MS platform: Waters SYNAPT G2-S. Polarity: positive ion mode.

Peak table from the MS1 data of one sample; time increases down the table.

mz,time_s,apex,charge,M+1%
462.5137,261,3.0e3,3,83
337.2773,261,3.0e3,-,-
283.2052,261,2.9e3,-,-
462.4417,261,2.8e3,-,-
617.3795,261,2.6e3,-,-
264.1832,261,2.5e3,-,-
127.0545,261,2.3e3,-,-
267.2098,261,2.2e3,-,-
254.1992,261,2.1e3,-,-
555.3555,261,2.0e3,-,-
596.2089,261,1.9e3,-,-
167.0857,264,1.0e4,-,-
195.1160,264,1.0e4,-,-
193.1011,264,9.5e3,-,-
168.0813,264,9.5e3,-,-
166.0747,264,9.4e3,-,-
129.0692,264,9.2e3,-,-
277.1948,264,9.0e3,1,32
115.0547,264,8.7e3,-,-
444.2555,264,8.6e3,1,34
462.7716,264,8.4e3,-,-
463.2048,264,8.1e3,-,-
156.0925,264,8.1e3,-,-
255.1742,264,7.0e3,-,-
154.0767,264,6.5e3,-,-
463.0139,264,6.4e3,-,-
249.1635,264,6.3e3,-,-
463.1459,264,6.0e3,-,-
463.3260,264,5.6e3,-,-
192.0814,264,5.5e3,-,-
421.2230,264,5.5e3,-,-
281.1896,264,5.4e3,-,-
462.6049,264,5.0e3,3,88
281.2260,264,5.0e3,-,-
265.1948,264,4.9e3,-,-
207.1167,264,4.8e3,-,-
463.1812,264,4.8e3,-,-
215.1429,264,4.4e3,-,-
340.1573,264,4.3e3,-,-
463.0324,264,4.3e3,-,-
196.1234,264,4.3e3,-,-
328.1570,264,4.2e3,-,-
309.2203,264,3.8e3,-,-
248.0952,264,3.7e3,-,-
367.1759,264,3.5e3,-,-
463.0511,264,3.4e3,3,100
176.0624,264,3.4e3,-,-
356.1876,264,3.3e3,-,-
462.9312,264,3.3e3,-,-
463.1592,264,3.2e3,-,-
189.0699,264,3.0e3,-,-
462.8682,264,3.0e3,-,-
267.1741,264,3.0e3,-,-
462.8350,264,2.8e3,3,119
340.2627,264,2.8e3,-,-
192.0935,264,2.8e3,-,-
198.1364,264,2.7e3,-,-
144.0916,264,2.5e3,-,-
396.2194,264,2.5e3,-,-
276.1258,264,2.4e3,-,-
177.0694,264,2.3e3,-,-
462.7874,264,2.2e3,-,-
230.1619,264,2.2e3,-,-
242.1982,264,2.1e3,-,-
150.0467,264,2.1e3,-,-
151.0538,264,2.0e3,-,-
260.0951,264,2.0e3,-,-
392.1881,264,1.9e3,-,-
370.2028,264,1.9e3,-,-
244.1781,264,1.5e3,-,-
644.3551,269,5.3e3,-,-
463.1925,269,5.2e3,-,-
274.1105,269,3.9e3,-,-
462.8065,269,3.1e3,-,-
462.2104,269,2.7e3,-,-
462.7411,269,2.5e3,-,-
522.3033,269,2.1e3,-,-
120.0197,273,4.7e3,-,-
580.3037,273,3.0e3,-,-
462.6213,273,2.8e3,-,-
481.3415,273,2.4e3,-,-
522.2667,277,4.0e3,-,-
632.3105,277,3.7e3,-,-
327.2674,277,3.1e3,-,-
462.6543,277,2.6e3,-,-
453.2850,277,2.5e3,-,-
501.2890,282,5.3e3,-,-
481.3692,282,2.0e3,-,-
664.3451,282,2.0e3,-,-
463.2385,286,3.4e3,-,-
122.0240,286,3.4e3,-,-
646.3324,286,3.0e3,-,-
271.0921,286,2.6e3,-,-
463.1987,286,2.0e3,-,-
462.6130,286,1.7e3,-,-
234.1487,286,1.5e3,-,-
314.2769,290,1.8e3,-,-
194.1538,290,1.6e3,-,-
535.2963,294,3.3e3,-,-
458.4704,294,1.9e3,-,-
483.3593,294,1.8e3,-,-
240.2684,294,1.4e3,-,-
832.2380,299,9.2e3,-,-
670.3780,299,3.9e3,-,-
455.2939,299,3.8e3,-,-
540.2415,299,3.0e3,-,-
602.3458,299,2.9e3,-,-
761.5840,299,2.6e3,-,-
590.1928,299,2.5e3,-,-
809.5838,299,2.4e3,-,-
394.1486,299,2.0e3,-,-
653.4230,303,3.5e3,-,-
598.3034,303,2.9e3,-,-
504.3044,303,2.7e3,-,-
446.2913,307,5.1e3,-,-
563.2640,307,4.6e3,-,-
268.2633,307,4.3e3,-,-
787.6007,307,2.9e3,-,-
428.2811,307,2.4e3,-,-
559.3523,307,2.4e3,-,-
834.5972,307,2.3e3,-,-
429.2989,312,9.3e3,-,-
596.3332,312,7.3e3,-,-
173.0711,312,5.9e3,-,-
598.3322,312,4.9e3,-,-
447.3090,312,4.4e3,-,-
666.4332,312,3.8e3,-,-
217.1590,312,1.6e3,-,-
243.1348,315,9.8e3,-,-
445.2334,315,9.7e3,-,-
253.1950,315,8.1e3,-,-
297.1848,315,7.7e3,-,-
207.1145,315,7.1e3,-,-
311.2012,315,6.3e3,-,-
285.1848,315,5.5e3,-,-
515.3151,315,4.9e3,-,-
243.0876,315,4.9e3,-,-
645.3270,315,4.6e3,-,-
425.3042,315,4.5e3,-,-
484.3623,315,4.2e3,-,-
271.2053,315,4.1e3,-,-
453.2974,315,3.8e3,-,-
406.2942,315,3.5e3,-,-
445.2926,315,3.4e3,-,-
341.2464,315,3.3e3,-,-
393.2777,315,3.1e3,-,-
343.2623,315,2.9e3,-,-
443.3152,315,2.7e3,-,-
325.2130,315,2.3e3,-,-
560.3347,315,2.2e3,-,-
296.2944,315,2.1e3,-,-
324.3257,315,1.8e3,-,-
405.2631,320,1.0e4,-,-
120.0813,320,9.9e3,-,-
431.3138,320,9.9e3,1,43
682.3776,320,8.9e3,1,42
415.1010,320,8.9e3,-,-
680.3614,320,8.6e3,-,-
647.3400,320,7.7e3,1,30
444.3106,320,7.6e3,-,-
351.2313,320,7.0e3,-,-
595.3241,320,6.7e3,-,-
437.3040,320,6.5e3,-,-
517.2145,320,6.0e3,-,-
455.3153,320,5.7e3,-,-
395.2935,320,5.7e3,-,-
427.2838,320,5.5e3,-,-
409.3089,320,5.5e3,-,-
209.1539,320,4.7e3,-,-
407.2947,320,4.3e3,-,-
471.3086,320,4.2e3,-,-
342.1443,320,4.1e3,-,-
489.1015,320,3.7e3,-,-
629.3296,320,3.5e3,-,-
313.0702,320,3.4e3,-,-
409.2740,320,3.1e3,-,-
149.0599,320,3.0e3,-,-
489.3186,320,2.5e3,-,-
834.2366,324,7.3e3,-,-
259.0962,324,4.9e3,-,-
671.3376,324,3.4e3,-,-
512.2669,324,3.1e3,-,-
688.3438,329,1.0e4,1,32
560.3075,329,9.4e3,1,25
360.3620,329,7.2e3,-,-
582.2930,329,4.7e3,-,-
311.2363,329,2.6e3,-,-
550.6268,329,2.5e3,-,-
514.5332,329,2.4e3,-,-
486.5014,329,1.6e3,-,-
552.2703,333,9.4e3,-,-
608.2363,333,8.5e3,-,-
644.3735,333,8.3e3,-,-
642.3599,333,7.4e3,-,-
385.2729,333,7.1e3,-,-
106.0504,333,3.3e3,-,-
844.5230,333,3.1e3,-,-
797.5243,333,2.4e3,-,-
492.2766,336,1.0e4,1,31
634.2543,336,7.0e3,1,47
508.3008,336,5.6e3,-,-
528.2695,336,5.5e3,-,-
443.2193,336,5.2e3,-,-
314.0909,336,4.9e3,-,-
226.1799,336,4.7e3,-,-
640.3422,336,2.8e3,-,-
169.1339,336,2.1e3,-,-
584.2363,341,4.2e3,-,-
645.3017,341,2.8e3,-,-
439.2893,341,1.8e3,-,-
505.2893,345,8.7e3,1,29
510.2883,345,5.4e3,-,-
665.3638,345,5.3e3,-,-
173.0931,345,4.9e3,-,-
240.2683,345,2.0e3,-,-
650.1686,345,1.7e3,-,-
138.0546,350,7.0e3,-,-
524.3126,350,6.4e3,-,-
287.2371,350,5.3e3,-,-
363.2869,350,5.1e3,-,-
317.0624,350,4.0e3,-,-
155.0105,350,3.8e3,-,-
421.2704,350,3.7e3,-,-
441.2395,350,2.9e3,-,-
335.0735,350,2.8e3,-,-
189.1640,350,2.7e3,-,-
203.1796,350,1.9e3,-,-
356.0117,350,1.5e3,-,-
581.3073,354,9.6e3,1,38
563.2965,354,7.8e3,-,-
131.0860,354,7.2e3,-,-
215.1793,354,7.0e3,-,-
254.2023,354,6.7e3,-,-
133.1013,354,6.6e3,-,-
637.2727,354,6.4e3,-,-
299.2006,354,6.0e3,-,-
187.1483,354,5.9e3,-,-
287.2000,354,5.1e3,-,-
301.2151,354,4.5e3,-,-
203.1489,354,3.8e3,-,-
166.0865,354,3.4e3,-,-
135.1174,354,3.4e3,-,-
820.5214,354,3.2e3,1,63
107.0860,354,3.1e3,-,-
760.2087,354,2.8e3,-,-
233.1537,354,2.8e3,-,-
118.0656,354,2.6e3,-,-
275.2000,354,2.4e3,-,-
228.1821,354,2.4e3,-,-
381.2502,354,2.4e3,-,-
121.1018,354,2.4e3,-,-
822.5342,354,1.8e3,-,-
109.1018,354,1.8e3,-,-
149.1330,354,1.8e3,-,-
184.1215,354,1.7e3,-,-
845.5235,354,1.5e3,-,-
521.1811,359,7.3e3,-,-
518.2866,359,6.9e3,-,-
147.1172,359,6.9e3,-,-
819.4358,359,5.5e3,-,-
446.2882,359,5.4e3,-,-
489.2345,359,4.6e3,-,-
105.0704,359,4.5e3,-,-
469.2311,359,4.0e3,-,-
221.1536,359,3.7e3,-,-
485.2068,359,3.5e3,-,-
193.1225,359,3.5e3,-,-
448.3043,359,3.3e3,-,-
200.1516,359,3.2e3,-,-
523.1806,359,3.1e3,-,-
117.0705,359,3.1e3,-,-
584.2662,359,2.9e3,-,-
543.1633,359,2.8e3,-,-
235.1693,359,2.7e3,-,-
619.2834,359,2.6e3,-,-
687.3322,359,2.6e3,-,-
646.3288,359,2.4e3,-,-
285.1842,359,2.4e3,-,-
199.1097,359,2.3e3,-,-
798.5348,359,2.1e3,-,-
195.1380,359,2.0e3,-,-
289.2162,359,2.0e3,-,-
502.3161,359,2.0e3,-,-
507.2623,359,1.9e3,-,-
453.2981,359,1.6e3,-,-
271.0599,362,9.9e3,-,-
447.0909,362,9.4e3,-,-
304.2115,362,8.6e3,-,-
633.3555,362,8.2e3,1,49
781.4799,362,8.1e3,1,41
187.0969,362,6.9e3,-,-
703.3069,362,5.3e3,1,38
689.3309,362,5.3e3,-,-
426.2983,362,4.4e3,-,-
538.3829,362,3.9e3,-,-
411.1993,362,3.7e3,-,-
337.2762,362,3.4e3,-,-
397.3101,362,3.4e3,-,-
230.2478,362,2.4e3,-,-
343.2622,362,2.3e3,-,-
458.4712,362,2.2e3,-,-
673.3481,362,2.2e3,-,-
382.1789,366,8.0e3,-,-
514.2824,366,7.1e3,1,36
164.0573,366,6.9e3,-,-
595.2840,366,6.4e3,-,-
301.1178,366,4.2e3,-,-
284.3309,366,3.8e3,-,-
536.2655,366,3.7e3,-,-
597.3384,366,3.3e3,-,-
134.1181,366,2.3e3,-,-
439.3196,366,2.1e3,-,-
194.1541,366,1.9e3,-,-
296.2942,366,1.7e3,-,-
258.2792,366,1.5e3,-,-
308.1850,366,1.3e3,-,-
246.1237,371,1.0e4,-,-
203.0486,371,1.0e4,-,-
445.2343,371,9.6e3,1,30
608.2038,371,8.7e3,1,22
116.0712,371,8.6e3,-,-
494.2559,371,6.6e3,1,32
429.2606,371,4.7e3,-,-
721.5039,371,3.6e3,-,-
285.1230,371,3.3e3,-,-
243.1351,371,2.9e3,-,-
458.2347,371,2.2e3,-,-
361.3651,371,2.0e3,-,-
590.3411,371,1.8e3,-,-
341.2471,375,9.8e3,1,29
554.3249,375,5.9e3,-,-
187.1086,375,5.1e3,-,-
106.0503,375,4.9e3,-,-
302.1960,375,4.7e3,-,-
311.2379,375,4.5e3,-,-
551.3076,375,4.1e3,-,-
689.3251,375,3.6e3,-,-
177.1640,375,3.4e3,-,-
123.0560,375,2.5e3,-,-
615.3519,375,2.3e3,-,-
180.1498,375,2.2e3,-,-
132.1025,375,2.2e3,-,-
359.2578,375,2.0e3,-,-
528.2718,380,5.2e3,-,-
508.3016,380,4.8e3,-,-
584.2380,380,4.7e3,-,-
548.2931,380,4.5e3,-,-
568.2629,380,3.8e3,-,-
627.2931,380,3.2e3,-,-
269.0877,383,1.0e4,-,-
120.0199,383,8.3e3,-,-
563.2968,383,6.5e3,-,-
287.2367,383,5.5e3,-,-
681.2382,383,5.2e3,-,-
363.2872,383,5.2e3,-,-
177.0001,383,5.1e3,-,-
153.0409,383,4.7e3,-,-
697.2143,383,4.1e3,-,-
421.2708,383,3.9e3,-,-
677.2435,383,3.5e3,-,-
441.2387,383,3.2e3,-,-
637.2724,383,2.9e3,-,-
538.2550,383,2.5e3,-,-
563.3332,383,1.7e3,-,-
611.2575,388,9.7e3,-,-
595.2850,388,6.5e3,-,-
219.0368,388,9.7e2,-,-
344.9995,392,9.9e3,-,-
313.0512,392,3.8e3,-,-
369.2411,392,3.5e3,-,-
635.0603,392,3.5e3,-,-
526.2526,392,3.2e3,-,-
448.3044,392,3.0e3,-,-
619.0862,392,2.5e3,-,-
393.2395,392,2.2e3,-,-
536.1656,392,1.1e3,-,-
346.3100,392,1.0e3,-,-
212.2376,392,8.8e2,-,-
726.1574,395,8.8e3,-,-
301.1179,395,8.6e3,-,-
255.1123,395,4.0e3,-,-
316.2112,395,2.9e3,-,-
535.3028,395,2.5e3,-,-
280.0964,395,1.9e3,-,-
722.5065,395,1.9e3,-,-
281.2265,395,1.7e3,-,-
751.2307,395,1.6e3,-,-
271.2038,395,1.5e3,-,-
310.2024,395,1.1e3,-,-
149.0601,400,4.2e3,-,-
580.3400,400,3.3e3,-,-
525.3726,400,2.7e3,-,-
251.1373,400,1.1e3,-,-
429.0864,400,1.1e3,-,-
784.3770,400,9.7e2,-,-
710.1213,404,9.5e3,-,-
502.2576,404,8.5e3,-,-
555.3071,404,8.4e3,1,37
678.1732,404,8.4e3,-,-
645.3312,404,8.4e3,-,-
